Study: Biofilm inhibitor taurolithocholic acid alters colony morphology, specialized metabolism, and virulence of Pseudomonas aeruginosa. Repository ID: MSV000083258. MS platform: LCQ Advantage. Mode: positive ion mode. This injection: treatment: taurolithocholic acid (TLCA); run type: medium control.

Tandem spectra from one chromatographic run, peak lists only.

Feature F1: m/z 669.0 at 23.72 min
m/z (Th)	669.1	582.8	489.7	455.4
Relative	999	178	231	345

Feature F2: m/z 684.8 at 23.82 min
m/z (Th)	684.7	666.4	650.6	460.5	446.1	444.8	429.8	428.8	406.1	386.7	385.5	373.6	372.6	370.8	359.4	358.5	354.7	299.0
Relative	18	25	15	109	21	57	331	999	15	21	17	38	110	44	79	198	120	17

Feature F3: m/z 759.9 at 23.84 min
m/z (Th)	760.0	741.5	504.7	503.7	502.8	430.8	429.7	428.7	359.7	358.3	355.8	313.7	312.5	300.4	299.5	298.5	297.7	281.0
Relative	87	148	393	970	603	160	380	385	90	211	92	82	253	190	379	999	165	84

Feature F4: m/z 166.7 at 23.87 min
m/z (Th)	166.8	148.7	138.7	134.6	130.9	120.9	119.9	108.7	107.0
Relative	999	611	54	93	25	316	502	45	47

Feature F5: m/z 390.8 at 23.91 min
m/z (Th)	390.9	278.6	277.8	260.4	257.1	180.7	179.9	166.6	162.9	148.9	112.5
Relative	17	834	23	224	14	60	12	548	66	999	61

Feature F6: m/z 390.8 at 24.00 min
m/z (Th)	278.6	277.6	260.4	259.3	180.6	166.6	165.9	162.9	148.9	112.6	111.9
Relative	857	16	215	16	105	521	21	71	999	45	12

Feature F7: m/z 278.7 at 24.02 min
m/z (Th)	278.9	261.6	260.6	259.3	242.8	221.7	217.8	204.5	203.4	202.6	200.6	194.7	180.7	166.6	162.8	151.5	148.6	108.9
Relative	310	81	386	51	103	191	73	999	40	119	62	67	46	649	46	120	390	51

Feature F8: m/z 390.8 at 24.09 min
m/z (Th)	278.6	260.4	259.6	253.2	180.6	166.6	162.9	148.8	112.6
Relative	920	213	18	10	67	489	75	999	49

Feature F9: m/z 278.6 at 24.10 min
m/z (Th)	278.8	276.7	260.6	259.7	220.7	204.5	203.9	203.3	188.8	180.6	176.7	169.6	166.6	148.7	119.7	115.6	98.5	87.6
Relative	578	147	530	240	23	922	51	28	31	68	33	23	999	650	66	30	45	32

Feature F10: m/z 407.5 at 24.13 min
m/z (Th)	407.8	393.7	392.3	389.8	389.0	368.9	362.8	360.9	358.3	347.2	290.8	278.6	276.5	180.1	166.9	165.8	163.1	148.8
Relative	999	238	235	137	531	619	98	203	612	489	125	433	440	93	195	268	204	106

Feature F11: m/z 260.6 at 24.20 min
m/z (Th)	260.9	243.7	242.6	241.7	232.8	227.5	224.6	216.6	214.6	196.7	182.9	180.9	154.8	154.1	142.7	135.9	127.8	98.7
Relative	999	11	202	19	51	19	110	21	21	30	34	8	18	7	17	24	13	16

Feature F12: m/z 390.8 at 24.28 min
m/z (Th)	278.6	260.3	259.0	180.6	166.6	162.9	148.9	120.9	112.5
Relative	999	261	18	65	581	77	953	10	53
